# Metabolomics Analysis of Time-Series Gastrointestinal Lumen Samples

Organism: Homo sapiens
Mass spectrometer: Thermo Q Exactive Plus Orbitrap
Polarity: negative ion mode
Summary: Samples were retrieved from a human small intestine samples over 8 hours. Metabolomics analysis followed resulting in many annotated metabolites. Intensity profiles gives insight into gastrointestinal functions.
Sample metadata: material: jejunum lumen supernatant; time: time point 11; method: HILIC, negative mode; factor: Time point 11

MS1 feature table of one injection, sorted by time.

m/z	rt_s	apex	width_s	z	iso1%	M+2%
65.0129	319	1.9e5	17	-	-	-
515.2660	319	4.0e5	3	-	-	-
754.3938	319	3.6e5	2	1	41	11
500.2940	319	2.4e5	3	-	-	-
511.7606	319	2.2e5	2	-	-	-
169.8324	319	2.1e5	4	-	-	-
256.6272	319	2.1e5	2	-	-	-
534.2489	319	2.0e5	4	-	-	-
339.0919	319	1.2e5	3	-	-	-
315.1262	319	1.0e5	3	2	46	-
96.9584	319	9.2e4	5	-	-	-
167.8351	320	1.8e5	4	-	-	-
171.8300	320	1.0e5	4	-	-	-
100.9320	320	5.1e5	3	-	-	-
197.8065	320	1.3e5	2	-	-	-
195.8095	320	1.1e5	2	-	-	-
277.0949	320	5.7e5	3	1	12	30
304.1139	320	2.2e5	2	1	15	-
103.0020	321	3.6e5	2	1	2	-
60.2792	321	1.3e5	4	-	-	-
615.3668	321	1.3e5	3	1	36	-
345.1289	321	1.2e5	2	-	-	-
242.1154	321	9.9e4	4	-	-	-
60.2802	321	8.6e4	4	-	-	-
390.2384	321	2.3e5	2	1	21	-
690.4317	321	1.1e5	3	1	43	-
103.0022	321	3.0e5	1	1	3	-
203.1586	321	2.7e5	3	-	-	-
197.1281	321	1.2e5	4	-	-	-
326.1344	321	1.0e5	3	-	-	-
87.0071	322	1.5e5	3	-	-	-
462.2847	323	2.7e5	4	1	30	-
87.0071	323	2.3e5	1	-	-	-
115.0192	323	9.4e4	6	-	-	-
449.2531	324	2.7e5	4	1	28	-
155.0334	324	3.2e5	7	1	9	-
225.0685	324	2.4e5	4	2	25	-
507.2711	324	1.8e5	3	1	27	-
61.9868	325	3.2e5	2	-	-	-
103.0020	325	3.9e5	5	-	-	-
506.3106	325	2.0e5	3	1	30	-
197.0442	325	1.6e5	7	-	-	-
203.0548	325	1.0e5	5	-	-	-
462.3210	325	9.9e4	3	-	-	-
344.1238	325	8.6e4	4	-	-	-
112.9840	325	3.7e5	14	-	-	-
187.9404	325	3.5e5	7	-	-	-
363.1429	325	1.4e5	3	-	-	-
339.0918	325	1.1e5	6	-	-	-
487.3259	325	1.1e5	3	-	-	-
497.2751	325	9.0e4	4	-	-	-
129.0177	325	8.5e4	10	-	-	-
235.0713	326	3.4e5	3	1	17	9
542.2239	326	2.0e5	3	1	34	-
165.0178	326	1.9e5	6	1	10	-
173.0440	326	1.3e5	6	-	-	-
232.9301	326	1.2e5	6	1	24	-
215.0549	326	1.1e5	6	-	-	-
145.0490	326	9.1e4	6	-	-	-
100.9320	326	7.0e5	6	-	-	-
61.9868	326	6.4e5	3	-	-	-
275.1127	326	5.1e5	6	1	15	-
255.6297	326	3.6e5	3	-	-	-
367.1020	326	3.5e5	5	1	21	-
191.0547	326	3.3e5	6	1	10	-
175.0597	326	1.2e5	5	-	-	-
283.1022	326	1.2e5	5	-	-	-
394.1387	326	1.2e5	4	-	-	-
117.0175	326	9.8e4	6	-	-	-
147.0283	326	9.7e4	6	-	-	-
179.0335	326	8.7e4	6	-	-	-
253.6138	326	8.5e4	2	-	-	-
116.9269	327	5.2e5	4	-	-	-
395.1348	327	5.1e5	3	1	20	-
351.0921	327	4.8e5	4	1	13	12
287.0893	327	4.2e5	3	1	9	28
193.0703	327	2.3e5	4	-	-	-
509.3101	327	2.1e5	5	1	34	-
305.0868	327	2.1e5	4	-	-	-
199.0710	327	2.0e5	3	-	-	-
333.9987	327	2.0e5	4	-	-	-
240.0270	327	1.9e5	3	-	-	-
75.0072	327	1.8e5	11	-	-	-
395.0969	327	1.7e5	5	1	21	-
84.0075	327	1.5e5	6	-	-	-
311.1676	327	1.3e5	5	1	20	-
325.1831	327	1.3e5	4	-	-	-
381.1179	327	1.0e5	5	-	-	-
315.6053	327	9.8e4	3	-	-	-
271.0813	327	9.8e4	6	-	-	-
647.3787	327	9.7e4	3	1	37	-
514.2830	327	9.6e4	3	1	47	-
568.3296	327	9.5e4	3	1	42	-
508.2361	327	9.1e4	3	1	35	-
147.0647	327	8.5e4	8	-	-	-
341.0632	327	5.0e5	3	1	15	29
297.1179	327	4.7e5	3	1	13	-
473.2741	327	2.6e5	3	1	24	-
195.0860	327	2.0e5	4	-	-	-
232.0581	327	1.8e5	3	2	20	-
119.0333	327	1.4e5	2	-	-	-
136.0388	327	1.2e5	3	-	-	-
224.0553	327	9.4e4	3	-	-	-
98.9052	327	9.4e4	7	-	-	-
161.0440	327	2.0e5	5	-	-	-
301.6344	327	1.1e5	2	-	-	-
256.0453	327	9.4e4	3	-	-	-
121.0279	327	8.6e4	8	-	-	-
87.0072	328	6.1e5	2	-	-	-
511.3034	328	1.7e5	3	-	-	-
171.0648	328	8.4e4	5	-	-	-
186.0217	328	8.6e4	3	-	-	-
134.8635	329	6.5e5	8	-	-	-
509.2866	329	5.1e5	2	1	49	-
61.9868	329	4.6e5	2	-	-	-
136.8615	329	2.8e5	8	-	-	-
566.3447	329	2.6e5	2	1	33	-
119.0333	329	2.1e5	2	-	-	-
165.0753	329	1.9e5	4	-	-	-
201.0522	329	1.4e5	2	-	-	-
111.0072	329	1.3e5	4	-	-	-
329.0634	329	9.4e4	5	-	-	-
266.5873	329	9.1e4	2	-	-	-
160.0600	329	8.4e4	2	-	-	-
497.2879	329	3.8e5	2	-	-	-
471.2588	329	1.2e5	2	1	28	-
191.0183	329	1.1e5	6	-	-	-
273.0613	329	1.0e5	3	-	-	-
160.8404	329	1.8e5	1	-	-	-
162.8375	329	1.7e5	1	-	-	-
169.8324	330	1.9e5	1	-	-	-
167.8351	330	1.8e5	1	-	-	-
134.8930	330	9.7e4	3	-	-	-
564.3286	330	4.0e5	2	-	-	-
507.2699	330	3.9e5	3	1	23	-
554.3136	330	2.4e5	3	1	21	-
540.3298	331	2.5e5	2	1	29	-
501.3664	331	2.2e5	4	-	-	-
246.0738	332	2.6e5	2	-	-	-
331.0119	332	2.2e5	5	-	-	-
480.2770	332	2.2e5	3	-	-	-
124.8254	332	3.9e5	3	-	-	-
125.0733	332	1.4e5	3	-	-	-
125.0708	332	1.4e5	3	-	-	-
495.2359	332	2.1e5	4	-	-	-
566.2755	333	1.2e5	7	-	-	-
464.2997	333	6.7e5	3	1	34	-
568.3606	333	4.5e5	2	1	25	-
286.6208	333	1.8e5	2	2	31	-
339.0920	334	2.1e5	2	1	18	-
309.0815	334	1.8e5	2	-	-	-
169.8324	334	1.3e5	3	-	-	-
167.8352	334	1.2e5	3	-	-	-
119.0333	334	1.2e5	4	-	-	-
164.0562	335	3.7e5	3	1	7	-
112.9840	335	2.6e5	2	-	-	-
611.3691	335	1.1e5	2	-	-	-
134.8930	335	9.6e4	4	-	-	-
132.8662	335	6.7e5	15	-	-	-
248.0951	335	6.0e5	4	1	11	-
554.3444	335	7.2e5	2	1	27	6
100.9320	335	4.6e5	2	-	-	-
134.8635	335	4.5e5	41	-	-	-
116.9269	335	1.5e5	3	-	-	-
294.6267	336	1.4e5	2	2	43	-
554.3141	336	4.0e5	3	1	33	-
62.7035	336	1.3e5	2	-	-	-
328.1607	337	1.8e5	2	2	39	-
463.2337	337	6.5e5	3	1	33	4
60.0368	337	2.4e5	2	-	-	-
514.1366	337	8.8e4	3	1	24	-
392.2310	337	9.4e4	2	1	17	23
248.0791	337	8.7e4	4	2	27	-
484.2725	338	2.2e5	3	1	28	-
286.6210	338	6.1e5	2	2	29	-
356.2542	338	2.8e5	3	1	18	-
562.3132	338	2.0e5	2	1	33	-
727.3533	338	1.8e5	2	1	36	10
577.3855	338	1.5e5	2	1	35	-
300.6365	338	1.1e5	3	2	35	-
61.8146	339	5.8e5	2	-	-	-
100.9320	339	4.1e5	10	-	-	-
559.3289	339	2.2e5	2	1	21	-
139.0822	339	1.9e5	2	-	-	-
61.9261	339	1.9e5	2	-	-	-
61.8156	339	1.7e5	2	-	-	-
538.3134	339	1.5e5	2	1	36	-
139.0856	339	8.6e4	2	-	-	-
184.0713	339	8.6e4	3	-	-	-
423.2853	339	1.9e5	2	1	28	-
119.0689	339	1.5e5	2	-	-	-
518.2554	339	1.2e5	2	2	79	-
531.3157	339	1.1e5	2	1	33	-
560.2338	340	5.1e5	2	1	30	10
154.0354	340	3.3e5	2	-	-	-
69.9029	340	1.8e5	3	-	-	-
69.9041	340	9.9e4	3	-	-	-
647.3784	340	2.4e5	2	1	38	-
136.8615	340	1.9e5	41	-	-	-
324.0218	340	9.9e4	3	-	-	-
61.9868	341	1.4e5	8	-	-	-
452.2768	341	2.5e5	2	1	20	-
279.0202	341	1.4e5	4	-	-	-
474.2610	342	6.8e5	3	1	24	-
252.5715	342	2.6e5	3	2	25	-
365.1069	342	1.0e5	3	-	-	-
232.0582	342	8.9e4	3	-	-	-
278.6054	342	1.1e5	5	2	35	-
111.0296	343	4.8e5	3	-	-	-
103.0021	343	1.0e5	8	-	-	-
61.9868	343	1.8e5	4	-	-	-
409.2347	343	1.7e5	3	1	20	-
115.9191	343	1.4e5	31	-	-	-
115.0133	343	8.5e4	6	-	-	-
527.2846	344	1.2e5	3	1	29	-
201.0252	344	1.0e5	6	-	-	-
87.0071	344	9.0e4	16	-	-	-
61.5907	344	1.0e5	2	-	-	-
241.1183	345	6.8e5	4	1	10	-
351.0921	345	6.0e5	4	1	12	3
305.0867	345	4.4e5	4	1	16	3
416.2464	345	9.2e4	3	1	25	-
297.1180	345	6.8e5	4	1	14	3
341.0632	345	4.1e5	4	1	15	34
179.0546	345	2.9e5	4	1	7	6
194.0445	345	2.9e5	4	1	11	-
478.3158	346	5.2e5	3	1	30	6
287.0893	346	3.1e5	4	1	10	30
512.2671	346	4.0e5	3	1	31	-
129.0177	346	2.7e5	5	1	6	-
61.9868	346	2.1e5	10	-	-	-
236.0553	346	1.9e5	8	1	12	-
101.0228	346	1.1e5	31	-	-	-
572.3251	346	1.1e5	3	1	32	-
158.0192	346	9.2e4	6	-	-	-
313.1314	347	1.9e5	2	1	16	33
591.3525	347	1.3e5	2	1	35	-
235.0713	347	1.0e5	2	-	-	-
464.3001	347	3.1e5	4	-	-	-
611.3683	347	1.6e5	2	1	47	-
257.0657	347	1.1e5	9	1	17	-
331.0117	347	1.2e5	4	-	-	-
435.1981	347	1.1e5	3	1	28	-
97.0027	348	5.2e5	2	1	3	-
620.3030	348	4.4e5	2	1	39	11
482.2920	348	3.4e5	2	1	36	-
584.2317	348	2.5e5	3	1	33	9
307.6261	348	2.4e5	3	2	43	-
70.1548	348	1.8e5	2	-	-	-
162.8375	348	1.6e5	3	-	-	-
160.8404	348	1.3e5	3	-	-	-
70.1561	348	1.0e5	2	-	-	-
284.0223	348	3.0e5	5	1	13	-
301.6261	348	2.2e5	2	2	29	-
359.6430	348	2.2e5	2	2	34	-
560.2340	348	1.6e5	3	1	44	-
62.4724	348	1.5e5	2	-	-	-
480.3082	348	1.3e5	2	1	31	-
607.3108	348	1.1e5	2	1	31	-
293.0868	349	4.4e5	4	1	12	-
339.0919	349	2.1e5	4	1	13	-
158.0324	349	1.7e5	3	-	-	-
527.2119	349	1.6e5	2	1	25	-
140.0086	349	1.1e5	3	-	-	-
250.0710	349	3.6e5	5	1	14	-
329.0633	349	2.3e5	5	1	14	31
478.2924	349	1.6e5	2	1	30	-
193.0120	349	1.4e5	3	-	-	-
225.0229	349	1.0e5	4	-	-	-
116.9269	350	3.0e5	25	-	-	-
211.0711	350	2.8e5	5	-	-	-
315.1186	350	1.3e5	3	1	14	-
338.1710	350	1.0e5	10	-	-	-
529.3001	351	2.0e5	2	1	35	-
526.3019	351	2.0e5	3	1	33	-
657.3302	351	1.2e5	3	1	34	-
476.2766	351	6.6e5	2	1	28	-
175.0597	351	1.1e5	8	-	-	-
509.3102	351	1.1e5	4	1	40	-
404.1815	351	8.9e4	3	1	19	-
464.2766	352	6.9e5	2	1	24	-
132.8662	352	5.5e5	4	-	-	-
348.1765	352	2.8e5	2	2	43	-
514.2826	352	3.7e5	3	1	32	5
300.6184	352	1.2e5	2	2	31	-
355.1661	353	3.2e5	3	2	40	-
247.0271	353	1.7e5	4	1	12	-
294.6184	353	8.7e4	3	2	35	-
278.6053	353	2.2e5	2	2	27	-
213.0864	353	2.0e5	7	1	9	-
489.2689	354	4.9e5	2	1	28	-
275.1029	354	4.4e5	3	1	14	-
572.3245	354	3.9e5	3	1	33	6
542.3141	354	2.2e5	3	1	33	-
552.3749	354	2.0e5	2	1	34	-
221.0654	354	1.4e5	8	1	11	-
193.0488	354	1.1e5	12	1	13	-
165.0178	354	9.5e4	33	-	-	-
549.2300	354	8.7e4	2	1	25	-
266.6054	355	4.3e5	2	2	28	-
517.2192	355	2.2e5	3	1	24	37
558.3279	355	8.9e4	3	1	37	-
160.0600	355	3.3e5	9	1	8	-
296.0989	355	1.5e5	3	-	-	-
194.0445	355	1.4e5	4	-	-	-
133.0490	355	1.1e5	24	-	-	-
335.1507	355	1.0e5	2	2	27	-
378.2151	356	5.4e5	3	1	19	34
308.6340	356	2.2e5	3	2	43	-
227.0549	356	2.0e5	6	1	11	-
460.2690	356	1.4e5	3	1	37	-
217.0341	356	1.4e5	33	-	-	-
465.2478	356	1.0e5	3	1	24	-
112.9840	356	3.8e5	32	-	-	-
61.9868	356	2.5e5	6	-	-	-
163.0597	356	1.5e5	4	-	-	-
492.2714	356	1.4e5	2	1	38	-
84.0075	356	1.2e5	7	-	-	-
87.0071	356	9.1e4	6	-	-	-
504.2913	356	9.1e4	3	1	29	-
253.0919	356	8.6e4	3	-	-	-
478.3158	356	8.4e4	3	1	36	-
275.1127	357	3.0e5	33	-	-	-
132.8662	357	6.3e5	9	-	-	-
423.0589	357	2.9e5	3	1	18	7
217.0705	357	1.1e5	7	-	-	-
491.2858	357	8.9e4	2	1	26	-
142.0242	358	3.1e5	2	-	-	-
271.0814	358	1.7e5	24	1	18	-
257.0424	358	1.1e5	8	-	-	-
336.1584	359	5.1e5	2	2	36	-
553.2274	359	1.5e5	3	1	29	-
350.1499	359	1.3e5	3	1	19	-
477.1231	359	8.7e4	3	1	27	-
470.2967	359	6.0e5	2	1	23	3
551.3209	359	2.1e5	2	1	31	-
726.3944	359	1.4e5	4	1	27	-
431.1177	359	1.3e5	3	-	-	-
218.1034	359	1.1e5	3	1	13	-
100.9320	360	3.7e5	18	-	-	-
114.0293	360	1.1e5	11	-	-	-
492.2717	360	1.0e5	3	-	-	-
506.2735	360	9.0e4	2	-	-	-
140.0085	360	4.7e5	11	-	-	-
498.3282	361	4.1e5	2	1	26	-
220.0603	361	8.5e4	4	-	-	-
677.3743	361	1.4e5	2	1	43	-
80.3759	361	1.3e5	2	-	-	-
355.6678	362	3.1e5	2	1	6	-
713.3509	362	1.4e5	2	1	33	34
314.1136	362	1.6e5	3	1	19	-
262.6194	363	2.6e5	2	2	33	-
111.0296	363	1.4e5	2	-	-	-
431.1178	363	1.1e5	2	1	19	-
721.3639	363	4.3e5	2	1	39	-
286.6028	363	1.0e5	2	2	30	-
325.9347	363	8.4e4	12	-	-	-
489.2691	364	3.4e5	2	1	30	-
97.0027	364	2.1e5	12	-	-	-
419.2274	364	1.7e5	2	1	23	-
239.0549	364	1.4e5	7	1	17	-
491.2272	364	1.4e5	2	1	26	-
218.1034	364	9.8e4	3	1	16	-
94.9792	364	4.4e5	2	-	-	-
328.1609	365	6.2e5	3	2	34	-
324.0245	365	9.0e4	4	-	-	-
87.0071	365	8.9e4	12	-	-	-
287.6107	365	8.4e4	2	-	-	-
473.1437	365	6.2e5	4	1	26	5
368.1335	365	3.2e5	2	1	19	-
414.1392	365	1.9e5	2	1	22	-
510.2515	365	1.6e5	2	1	32	-
477.1233	365	9.0e4	4	1	26	-
441.1752	365	8.4e4	2	1	21	-
363.0797	365	3.2e5	2	1	13	-
549.1458	365	2.4e5	3	1	25	-
277.0238	365	2.0e5	2	1	9	-
338.1478	365	1.6e5	2	1	15	33
413.2755	366	1.8e5	3	1	25	-
180.0513	367	3.8e5	2	1	6	-
465.2478	367	2.7e5	2	1	24	-
61.9868	367	1.6e5	6	-	-	-
272.0880	367	1.9e5	2	-	-	-
111.0296	367	1.4e5	8	-	-	-
721.3639	367	1.2e5	2	1	32	-
226.0822	367	1.2e5	2	-	-	-
339.0920	367	8.4e4	3	-	-	-
190.0707	368	5.5e5	3	1	8	-
132.8662	368	5.3e5	10	-	-	-
226.0476	368	1.9e5	3	-	-	-
293.0868	368	1.3e5	3	-	-	-
161.0440	368	1.3e5	42	-	-	-
362.1559	368	1.1e5	2	2	32	-
236.0764	368	1.0e5	3	-	-	-
329.0633	368	1.0e5	3	-	-	-
140.9845	368	9.5e4	21	-	-	-
173.0440	368	9.5e4	25	-	-	-
594.3632	368	2.6e5	3	1	33	-
217.0285	368	1.2e5	7	-	-	-
229.0706	369	2.2e5	4	1	11	-
